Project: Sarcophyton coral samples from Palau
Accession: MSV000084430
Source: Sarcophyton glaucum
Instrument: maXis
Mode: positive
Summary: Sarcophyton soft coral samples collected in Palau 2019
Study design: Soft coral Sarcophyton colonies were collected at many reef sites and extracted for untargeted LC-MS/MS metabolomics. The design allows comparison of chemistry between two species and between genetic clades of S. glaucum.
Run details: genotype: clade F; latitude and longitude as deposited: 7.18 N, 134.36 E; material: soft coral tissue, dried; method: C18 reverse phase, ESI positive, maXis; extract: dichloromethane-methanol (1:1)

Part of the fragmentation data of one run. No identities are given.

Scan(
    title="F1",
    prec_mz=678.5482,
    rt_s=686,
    moz=[109.015, 136.046, 150.062, 177.101, 178.097, 206.131, 220.151, 276.212, 303.256, 331.251, 332.257, 333.272, 349.263, 358.300, 359.301, 360.314, 361.320, 376.306, 405.295, 407.277, 422.300, 423.305, 424.299, 473.421, 612.536, 613.534, 614.455, 614.550, 615.548, 616.551, 663.529, 675.594, 676.544, 678.548],
    height=[1, 2, 2, 1, 1, 1, 1, 1, 1, 9, 3, 1, 1, 16, 5, 2, 1, 1, 1, 1, 32, 9, 3, 1, 1, 1, 1, 35, 12, 4, 1, 6, 3, 100]
)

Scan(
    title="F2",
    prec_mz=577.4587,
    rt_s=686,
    moz=[81.033, 95.015, 121.075, 131.058, 136.993, 149.072, 158.940, 161.109, 209.098, 227.161, 285.207, 306.878, 307.190, 308.195, 321.265, 335.243, 439.187, 563.629, 574.516, 575.412, 577.457],
    height=[1, 1, 1, 2, 1, 2, 1, 1, 1, 1, 3, 1, 12, 3, 2, 1, 1, 1, 1, 4, 100]
)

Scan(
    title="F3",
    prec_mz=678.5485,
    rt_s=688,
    moz=[136.046, 150.062, 178.097, 206.133, 220.148, 290.230, 331.254, 332.258, 358.299, 359.302, 360.314, 361.313, 407.277, 422.300, 423.303, 424.301, 614.549, 615.552, 616.553, 663.528, 675.587, 676.540, 676.596, 678.548],
    height=[2, 1, 1, 1, 1, 1, 2, 1, 13, 4, 2, 1, 1, 39, 10, 3, 30, 15, 2, 1, 1, 1, 1, 100]
)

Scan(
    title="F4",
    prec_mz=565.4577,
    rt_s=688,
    moz=[90.940, 109.072, 121.072, 158.939, 159.093, 161.108, 199.125, 226.932, 241.173, 264.248, 267.255, 282.268, 307.190, 309.206, 310.303, 311.218, 362.916, 562.518, 563.319, 563.439, 565.458],
    height=[1, 1, 1, 2, 1, 1, 1, 2, 1, 1, 1, 1, 1, 2, 1, 1, 1, 1, 1, 1, 100]
)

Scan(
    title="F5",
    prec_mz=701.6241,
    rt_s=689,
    moz=[108.016, 109.018, 110.013, 111.088, 149.106, 163.127, 226.933, 276.266, 293.271, 318.302, 336.316, 337.318, 338.323, 382.307, 383.310, 384.305, 400.317, 401.321, 402.315, 565.458, 566.459, 592.568, 634.577, 656.572, 657.580, 698.541],
    height=[26, 3, 2, 2, 1, 1, 2, 1, 2, 4, 100, 25, 2, 7, 1, 2, 66, 19, 4, 3, 1, 2, 3, 1, 1, 1]
)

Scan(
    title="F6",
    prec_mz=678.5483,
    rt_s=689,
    moz=[136.045, 150.062, 178.096, 206.131, 220.149, 290.232, 331.252, 358.299, 359.302, 360.312, 376.309, 407.273, 422.300, 423.302, 424.302, 543.508, 614.549, 615.551, 616.553, 663.524, 675.591, 678.547],
    height=[2, 2, 1, 1, 1, 1, 1, 14, 4, 2, 1, 1, 34, 10, 2, 1, 30, 12, 2, 1, 1, 100]
)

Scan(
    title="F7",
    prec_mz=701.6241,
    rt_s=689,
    moz=[90.004, 108.016, 109.017, 110.011, 111.085, 226.935, 293.269, 318.306, 319.308, 336.315, 337.317, 338.324, 382.304, 383.309, 400.317, 401.320, 402.318, 634.570, 656.561],
    height=[2, 26, 1, 2, 1, 2, 2, 3, 1, 100, 24, 3, 9, 2, 73, 18, 5, 2, 1]
)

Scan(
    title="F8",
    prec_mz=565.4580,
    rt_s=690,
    moz=[90.942, 123.061, 145.072, 158.939, 226.934, 284.290, 299.295, 307.194, 311.222, 495.223, 562.378, 562.495, 562.531, 563.367, 563.436, 565.458],
    height=[5, 4, 4, 10, 10, 4, 4, 4, 6, 4, 4, 6, 5, 9, 6, 100]
)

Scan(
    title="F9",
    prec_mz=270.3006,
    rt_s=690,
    moz=[83.048, 85.065, 106.055, 184.182, 186.200, 187.202, 226.235, 227.239, 268.245, 270.300],
    height=[4, 3, 2, 5, 31, 4, 18, 4, 5, 100]
)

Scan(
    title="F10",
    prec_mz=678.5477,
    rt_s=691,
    moz=[109.018, 136.046, 150.062, 178.097, 206.129, 220.149, 290.230, 331.251, 358.298, 359.303, 360.313, 361.314, 376.307, 407.275, 422.299, 423.302, 424.299, 614.548, 615.551, 616.554, 663.527, 678.547],
    height=[1, 2, 2, 1, 1, 1, 1, 1, 15, 3, 3, 1, 1, 1, 36, 9, 3, 32, 13, 3, 1, 100]
)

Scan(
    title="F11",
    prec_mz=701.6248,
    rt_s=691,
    moz=[108.016, 109.019, 110.010, 123.088, 293.270, 318.301, 336.315, 337.319, 338.320, 382.304, 383.311, 400.316, 401.318, 402.316, 422.298, 592.566, 634.573, 640.562, 656.570, 698.576, 699.548],
    height=[28, 2, 2, 1, 2, 2, 100, 24, 4, 8, 2, 61, 18, 4, 2, 1, 2, 1, 2, 1, 1]
)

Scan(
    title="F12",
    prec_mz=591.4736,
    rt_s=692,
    moz=[95.052, 105.035, 107.053, 110.069, 119.055, 121.072, 123.051, 133.072, 134.077, 135.090, 145.074, 147.092, 148.093, 161.106, 162.111, 169.076, 171.091, 173.107, 183.093, 187.126, 189.143, 196.103, 197.109, 215.162, 285.202, 307.191, 308.193, 309.195, 310.294, 311.314, 325.201, 588.549, 589.459, 589.498, 589.556, 591.475],
    height=[4, 3, 4, 2, 9, 4, 2, 10, 2, 3, 5, 7, 2, 39, 7, 2, 3, 4, 2, 4, 3, 2, 2, 2, 2, 74, 23, 3, 2, 2, 8, 13, 2, 4, 5, 100]
)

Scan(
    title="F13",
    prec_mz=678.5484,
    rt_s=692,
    moz=[136.045, 150.062, 206.133, 220.148, 276.215, 290.230, 358.299, 359.303, 360.314, 376.313, 422.300, 423.302, 424.299, 614.549, 615.552, 616.555, 663.528, 678.548],
    height=[2, 2, 1, 1, 1, 1, 16, 5, 2, 1, 37, 10, 3, 32, 14, 2, 1, 100]
)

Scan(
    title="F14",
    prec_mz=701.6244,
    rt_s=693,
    moz=[90.002, 95.053, 108.016, 110.012, 149.107, 186.128, 226.935, 275.258, 293.268, 318.308, 336.316, 337.318, 338.317, 354.322, 382.305, 383.308, 383.357, 400.317, 401.321, 402.321, 422.294, 592.562, 640.569, 656.572, 657.570],
    height=[4, 1, 25, 1, 2, 1, 2, 1, 1, 1, 100, 24, 2, 1, 11, 2, 1, 59, 18, 5, 1, 1, 1, 2, 1]
)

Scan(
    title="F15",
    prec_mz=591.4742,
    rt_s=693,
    moz=[80.911, 90.941, 93.034, 95.052, 109.069, 119.058, 121.071, 133.077, 145.073, 149.105, 158.941, 159.097, 161.108, 173.109, 187.127, 189.143, 257.216, 262.236, 285.202, 307.191, 308.197, 310.296, 321.163, 325.201, 349.267, 588.447, 588.551, 589.366, 589.418, 589.549, 591.474],
    height=[4, 3, 5, 6, 5, 10, 3, 3, 8, 5, 3, 3, 25, 3, 5, 7, 3, 12, 3, 64, 13, 3, 3, 3, 3, 3, 30, 5, 12, 9, 100]
)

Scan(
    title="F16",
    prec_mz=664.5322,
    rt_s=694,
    moz=[90.944, 123.037, 134.036, 136.045, 158.941, 226.931, 323.136, 344.280, 345.282, 346.298, 408.286, 409.288, 410.291, 466.450, 495.252, 502.423, 519.434, 599.503, 600.532, 601.538, 603.465, 604.460, 605.472, 661.540, 661.596, 662.513, 662.584, 664.533],
    height=[2, 2, 2, 7, 4, 3, 2, 20, 3, 5, 27, 9, 2, 2, 2, 2, 3, 18, 36, 18, 4, 4, 2, 6, 2, 2, 3, 100]
)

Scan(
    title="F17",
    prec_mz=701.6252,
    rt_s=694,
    moz=[108.016, 110.017, 121.072, 163.124, 186.131, 219.187, 223.044, 226.935, 275.258, 293.121, 293.269, 318.298, 322.155, 331.180, 334.293, 336.316, 337.320, 338.324, 358.319, 359.205, 382.306, 383.310, 383.357, 400.316, 401.318, 402.320, 422.301, 445.306, 592.573, 634.584, 640.560, 656.556, 698.562, 699.512, 699.572],
    height=[37, 2, 2, 1, 1, 1, 2, 6, 2, 2, 5, 2, 2, 1, 2, 100, 26, 3, 2, 2, 8, 6, 2, 62, 22, 7, 6, 1, 2, 1, 3, 1, 2, 3, 2]
)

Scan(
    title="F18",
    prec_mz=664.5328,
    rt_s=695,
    moz=[136.047, 158.936, 175.124, 206.133, 226.931, 344.281, 345.290, 346.295, 347.300, 353.188, 393.264, 408.284, 409.288, 410.284, 411.289, 466.460, 519.420, 594.480, 599.500, 600.533, 601.531, 602.443, 602.536, 603.453, 604.464, 661.412, 661.529, 662.533, 664.532],
    height=[2, 2, 2, 2, 3, 15, 6, 4, 1, 1, 2, 29, 8, 4, 2, 2, 1, 2, 9, 29, 9, 3, 3, 3, 3, 2, 5, 5, 100]
)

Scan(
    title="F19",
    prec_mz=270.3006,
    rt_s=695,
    moz=[97.068, 102.095, 184.187, 186.200, 187.204, 226.235, 227.241, 230.118, 254.229, 268.251, 270.301],
    height=[2, 5, 4, 42, 4, 16, 3, 2, 4, 2, 100]
)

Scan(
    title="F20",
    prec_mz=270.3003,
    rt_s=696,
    moz=[114.098, 184.187, 186.200, 187.203, 226.236, 227.235, 230.123, 254.236, 270.300],
    height=[4, 3, 32, 2, 19, 4, 2, 3, 100]
)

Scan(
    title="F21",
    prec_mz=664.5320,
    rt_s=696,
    moz=[136.044, 158.938, 226.935, 281.159, 344.281, 345.283, 346.294, 406.268, 408.286, 409.284, 410.287, 439.202, 467.461, 495.263, 562.522, 593.479, 598.511, 599.503, 600.530, 601.533, 602.532, 603.463, 605.465, 661.544, 662.529, 664.531],
    height=[4, 4, 4, 3, 16, 8, 4, 7, 38, 6, 3, 3, 3, 3, 3, 10, 4, 29, 34, 18, 4, 5, 4, 16, 12, 100]
)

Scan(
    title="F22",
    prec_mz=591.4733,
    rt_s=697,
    moz=[95.053, 109.070, 121.037, 158.940, 159.092, 173.110, 245.206, 250.236, 262.238, 263.241, 280.246, 307.191, 308.193, 310.300, 312.313, 356.382, 365.123, 396.210, 574.558, 588.545, 589.412, 589.467, 589.555, 591.473],
    height=[2, 1, 1, 2, 2, 2, 1, 1, 23, 6, 5, 15, 2, 3, 1, 3, 1, 1, 2, 9, 2, 2, 2, 100]
)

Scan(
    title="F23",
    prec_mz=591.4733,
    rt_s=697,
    moz=[104.074, 131.062, 145.072, 147.085, 161.106, 163.116, 171.095, 226.928, 245.205, 262.236, 263.243, 265.125, 280.251, 307.192, 308.195, 310.296, 312.315, 356.378, 544.536, 558.544, 574.547, 588.554, 589.396, 589.436, 589.555, 591.472],
    height=[1, 1, 1, 2, 1, 1, 1, 1, 1, 21, 2, 1, 3, 15, 2, 2, 1, 2, 1, 1, 2, 6, 3, 2, 3, 100]
)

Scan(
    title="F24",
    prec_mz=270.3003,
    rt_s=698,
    moz=[102.092, 121.040, 147.070, 186.199, 187.204, 226.196, 226.234, 227.237, 268.160, 270.300],
    height=[4, 2, 2, 27, 4, 2, 19, 3, 2, 100]
)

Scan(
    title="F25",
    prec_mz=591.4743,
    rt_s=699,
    moz=[93.036, 133.075, 149.072, 158.936, 161.108, 226.930, 262.236, 263.242, 280.249, 307.191, 308.192, 457.015, 588.552, 589.403, 589.555, 589.936, 591.474],
    height=[5, 5, 4, 5, 2, 3, 19, 5, 2, 32, 8, 3, 16, 6, 6, 2, 100]
)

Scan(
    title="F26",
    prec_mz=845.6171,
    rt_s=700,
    moz=[189.074, 191.044, 207.079, 224.182, 233.058, 279.071, 280.076, 297.085, 298.083, 305.155, 535.228, 561.326, 562.341, 673.466, 674.480, 709.558, 730.522, 733.491, 734.496, 735.511, 785.595, 786.604, 787.619, 841.663, 842.658, 843.526, 843.655, 845.616],
    height=[1, 1, 2, 1, 1, 11, 1, 6, 1, 1, 1, 1, 1, 2, 2, 1, 2, 3, 2, 1, 8, 3, 1, 1, 10, 1, 9, 100]
)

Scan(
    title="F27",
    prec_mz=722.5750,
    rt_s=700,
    moz=[307.191, 355.177, 374.294, 375.296, 438.181, 438.294, 439.296, 440.287, 441.307, 501.467, 587.538, 590.546, 591.483, 591.562, 655.578, 658.579, 659.581, 660.598, 685.439, 686.441, 704.645, 707.548, 719.549, 720.558, 720.619, 722.576],
    height=[2, 1, 12, 4, 1, 32, 6, 1, 1, 2, 1, 6, 1, 1, 2, 21, 14, 1, 6, 1, 1, 1, 5, 2, 2, 100]
)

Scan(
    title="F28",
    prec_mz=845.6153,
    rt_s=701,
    moz=[158.940, 207.082, 235.078, 236.089, 251.070, 261.060, 279.071, 280.079, 297.082, 298.088, 339.184, 449.211, 561.336, 650.581, 673.475, 674.467, 709.571, 730.537, 731.540, 733.477, 734.490, 785.591, 786.597, 787.586, 842.652, 843.390, 843.654, 843.727, 845.618],
    height=[1, 3, 2, 1, 1, 3, 11, 1, 11, 2, 1, 1, 2, 1, 4, 2, 1, 1, 1, 4, 2, 8, 5, 1, 14, 1, 6, 1, 100]
)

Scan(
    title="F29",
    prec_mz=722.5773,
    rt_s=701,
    moz=[114.929, 123.089, 152.040, 205.028, 307.259, 308.261, 311.133, 315.179, 349.184, 374.293, 375.297, 377.290, 380.240, 407.208, 423.268, 438.296, 439.302, 440.294, 496.431, 587.541, 590.549, 591.553, 642.577, 644.562, 658.575, 659.575, 660.475, 660.575, 685.440, 686.432, 704.633, 719.544, 719.634, 720.550, 722.576],
    height=[1, 1, 2, 1, 1, 1, 2, 1, 1, 12, 5, 1, 1, 1, 2, 22, 5, 1, 1, 2, 5, 2, 1, 1, 24, 7, 1, 3, 9, 2, 1, 3, 1, 3, 100]
)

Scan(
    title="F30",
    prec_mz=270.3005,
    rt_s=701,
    moz=[97.067, 102.098, 158.168, 184.185, 186.198, 187.202, 226.235, 227.239, 230.120, 254.232, 268.248, 270.301],
    height=[2, 4, 3, 7, 38, 6, 14, 3, 4, 5, 6, 100]
)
